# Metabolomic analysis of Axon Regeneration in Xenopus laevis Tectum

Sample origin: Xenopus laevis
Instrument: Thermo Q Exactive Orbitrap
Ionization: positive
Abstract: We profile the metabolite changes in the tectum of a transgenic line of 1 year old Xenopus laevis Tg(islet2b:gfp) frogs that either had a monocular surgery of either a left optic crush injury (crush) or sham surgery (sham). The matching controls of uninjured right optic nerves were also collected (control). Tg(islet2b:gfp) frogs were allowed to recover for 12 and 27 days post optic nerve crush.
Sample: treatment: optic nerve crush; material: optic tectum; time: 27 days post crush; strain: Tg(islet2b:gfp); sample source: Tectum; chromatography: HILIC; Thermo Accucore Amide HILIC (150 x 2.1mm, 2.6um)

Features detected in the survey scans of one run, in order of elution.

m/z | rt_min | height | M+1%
629.313 | 3.15 | 3.7e5 | 29
144.982 | 3.15 | 3.6e5 | -
525.287 | 3.15 | 3.6e5 | 28
493.312 | 3.15 | 3.4e5 | 35
338.260 | 3.15 | 3.4e5 | 30
631.299 | 3.15 | 3.3e5 | -
316.320 | 3.15 | 3.3e5 | -
587.274 | 3.15 | 3.2e5 | -
328.232 | 3.15 | 3.2e5 | -
302.283 | 3.15 | 3.2e5 | -
154.072 | 3.15 | 3.2e5 | -
69.045 | 3.15 | 3.1e5 | -
698.422 | 3.15 | 3.1e5 | -
740.462 | 3.15 | 3.1e5 | 34
388.393 | 3.15 | 3.1e5 | -
230.247 | 3.15 | 3.0e5 | -
537.338 | 3.15 | 2.9e5 | -
155.118 | 3.15 | 2.9e5 | -
286.310 | 3.15 | 2.9e5 | -
444.331 | 3.15 | 2.8e5 | -
522.318 | 3.15 | 2.8e5 | 39
673.339 | 3.15 | 2.8e5 | -
752.514 | 3.15 | 2.7e5 | 31
414.336 | 3.15 | 2.7e5 | -
569.313 | 3.15 | 2.6e5 | -
272.294 | 3.15 | 2.6e5 | -
581.365 | 3.15 | 2.6e5 | -
178.072 | 3.15 | 2.6e5 | -
717.366 | 3.15 | 2.6e5 | -
87.092 | 3.15 | 2.6e5 | -
71.082 | 3.15 | 2.5e5 | -
648.378 | 3.15 | 2.5e5 | -
692.404 | 3.15 | 2.4e5 | 39
337.145 | 3.15 | 2.4e5 | -
657.365 | 3.15 | 2.4e5 | 17
736.430 | 3.15 | 2.4e5 | -
685.391 | 3.15 | 2.4e5 | -
780.457 | 3.15 | 2.3e5 | 35
376.356 | 3.15 | 2.3e5 | -
509.286 | 3.15 | 2.3e5 | -
340.357 | 3.15 | 2.3e5 | -
251.185 | 3.15 | 2.2e5 | -
160.133 | 3.15 | 2.2e5 | -
212.149 | 3.15 | 2.2e5 | -
675.325 | 3.15 | 2.2e5 | -
449.286 | 3.15 | 2.2e5 | -
114.128 | 3.15 | 2.2e5 | -
527.273 | 3.15 | 2.1e5 | -
543.247 | 3.15 | 2.1e5 | -
872.540 | 3.15 | 2.1e5 | -
613.339 | 3.15 | 2.1e5 | -
796.539 | 3.15 | 2.1e5 | -
239.148 | 3.15 | 2.1e5 | -
286.273 | 3.15 | 2.1e5 | -
828.514 | 3.15 | 2.1e5 | -
180.059 | 3.15 | 2.1e5 | -
719.351 | 3.15 | 2.1e5 | -
372.258 | 3.15 | 2.1e5 | -
242.247 | 3.15 | 2.0e5 | -
370.367 | 3.15 | 2.0e5 | -
158.154 | 3.15 | 2.0e5 | -
362.304 | 3.15 | 2.0e5 | -
288.289 | 3.15 | 2.0e5 | -
356.315 | 3.15 | 1.9e5 | -
452.266 | 3.15 | 1.9e5 | -
604.352 | 3.15 | 1.9e5 | -
276.268 | 3.15 | 1.9e5 | -
560.326 | 3.15 | 1.9e5 | -
334.286 | 3.15 | 1.9e5 | -
868.508 | 3.15 | 1.9e5 | -
344.211 | 3.15 | 1.8e5 | -
369.383 | 3.15 | 1.8e5 | -
174.149 | 3.15 | 1.8e5 | -
824.482 | 3.15 | 1.8e5 | -
115.123 | 3.15 | 1.8e5 | -
742.448 | 3.15 | 1.8e5 | -
729.417 | 3.15 | 1.7e5 | -
483.247 | 3.15 | 1.7e5 | -
390.336 | 3.15 | 1.7e5 | -
387.086 | 3.15 | 1.7e5 | -
193.181 | 3.15 | 1.7e5 | -
122.096 | 3.15 | 1.6e5 | -
244.227 | 3.15 | 1.6e5 | -
186.185 | 3.15 | 1.6e5 | -
162.127 | 3.15 | 1.6e5 | -
155.154 | 3.15 | 1.6e5 | -
212.200 | 3.15 | 1.6e5 | -
195.122 | 3.15 | 1.6e5 | -
625.391 | 3.15 | 1.6e5 | -
188.164 | 3.15 | 1.5e5 | -
393.285 | 3.15 | 1.5e5 | -
193.133 | 3.15 | 1.5e5 | -
202.180 | 3.15 | 1.5e5 | -
132.003 | 3.15 | 1.4e5 | -
465.260 | 3.15 | 1.4e5 | -
84.064 | 3.15 | 1.4e5 | -
222.169 | 3.15 | 1.4e5 | -
144.138 | 3.15 | 1.4e5 | -
172.169 | 3.15 | 1.3e5 | -
303.141 | 3.15 | 1.3e5 | -
